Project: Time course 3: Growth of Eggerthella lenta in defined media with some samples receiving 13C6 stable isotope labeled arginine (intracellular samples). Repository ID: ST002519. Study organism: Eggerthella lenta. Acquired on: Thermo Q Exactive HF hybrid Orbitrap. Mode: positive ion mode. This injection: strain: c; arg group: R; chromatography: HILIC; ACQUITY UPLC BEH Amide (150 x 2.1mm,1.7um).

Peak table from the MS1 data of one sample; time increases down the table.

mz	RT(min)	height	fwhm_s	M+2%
316.212	1.07	2.3e5	3	-
180.160	1.07	2.2e5	7	-
131.930	1.07	1.8e5	3	-
280.264	1.08	3.9e5	2	-
105.070	1.08	2.9e5	3	-
246.170	1.09	4.6e5	2	-
183.102	1.09	4.1e5	3	-
294.191	1.09	3.9e5	3	-
360.239	1.09	3.3e5	3	-
160.970	1.09	1.4e5	12	-
274.201	1.10	5.7e5	3	-
656.459	1.10	4.2e5	3	-
692.990	1.10	2.1e5	3	-
227.164	1.11	6.2e5	3	-
419.317	1.11	5.8e5	2	-
824.567	1.11	5.8e5	2	-
463.343	1.11	5.7e5	2	-
758.527	1.11	5.5e5	3	-
464.286	1.11	4.9e5	2	-
736.514	1.11	4.9e5	2	-
846.579	1.11	4.3e5	2	-
714.500	1.11	3.9e5	2	-
229.144	1.11	3.1e5	3	-
268.212	1.11	3.1e5	3	-
211.133	1.11	2.9e5	2	-
237.170	1.11	6.2e5	1	-
482.432	1.11	5.9e5	2	-
99.512	1.11	5.5e5	3	-
272.222	1.11	5.5e5	2	-
314.306	1.11	5.2e5	3	-
258.279	1.11	5.2e5	1	-
117.091	1.11	5.1e5	2	-
286.274	1.11	5.1e5	7	-
352.321	1.11	5.0e5	3	-
128.107	1.11	4.7e5	3	-
854.576	1.11	4.3e5	2	-
73.065	1.11	4.3e5	3	-
97.514	1.11	3.8e5	2	-
99.014	1.11	3.8e5	3	-
123.081	1.11	3.8e5	6	-
868.593	1.11	3.3e5	2	-
492.365	1.11	3.2e5	3	-
876.590	1.11	3.2e5	2	-
97.065	1.11	3.2e5	6	-
87.004	1.11	3.1e5	3	-
84.081	1.11	2.9e5	14	-
228.160	1.11	2.6e5	2	-
100.510	1.11	2.3e5	6	-
364.234	1.11	2.2e5	2	-
336.238	1.11	1.7e5	6	-
130.159	1.12	5.2e5	3	-
402.358	1.12	5.2e5	2	-
111.968	1.12	4.0e5	27	-
182.978	1.12	4.0e5	4	-
154.990	1.12	3.9e5	5	-
592.373	1.12	3.8e5	2	-
184.540	1.12	3.7e5	2	-
163.991	1.12	3.7e5	3	-
111.044	1.12	3.6e5	2	-
111.020	1.12	3.6e5	3	-
125.107	1.12	3.5e5	28	-
430.389	1.12	3.4e5	2	-
182.191	1.12	2.8e5	3	-
128.071	1.12	2.7e5	10	-
453.369	1.12	2.6e5	2	-
358.368	1.12	2.4e5	3	-
120.081	1.12	2.2e5	13	-
304.892	1.12	2.0e5	4	-
107.070	1.12	2.0e5	10	-
182.972	1.12	2.0e5	6	-
89.060	1.12	1.6e5	7	-
181.026	1.13	6.0e5	2	-
182.975	1.13	3.6e5	10	-
95.049	1.13	2.8e5	8	-
170.027	1.13	2.6e5	7	-
275.233	1.13	2.6e5	2	-
198.177	1.13	2.5e5	7	-
214.972	1.13	2.5e5	7	-
139.999	1.13	2.4e5	20	-
213.213	1.13	2.3e5	4	-
170.118	1.13	1.8e5	10	-
631.414	1.13	1.8e5	3	-
178.159	1.13	1.7e5	3	-
183.985	1.13	1.6e5	6	-
166.098	1.15	1.9e5	3	-
148.133	1.16	3.2e5	5	-
192.138	1.16	3.0e5	28	-
370.307	1.16	2.0e5	2	-
174.953	1.16	1.8e5	8	-
140.967	1.16	1.1e5	3	-
97.076	1.16	9.9e4	8	-
98.060	1.16	7.8e4	5	-
234.956	1.16	7.5e4	4	-
172.957	1.17	5.2e5	9	-
198.149	1.17	4.1e5	4	-
325.249	1.17	3.9e5	2	-
216.160	1.17	3.3e5	2	-
355.877	1.17	3.1e5	5	-
131.930	1.17	3.1e5	8	-
261.218	1.17	1.7e5	2	-
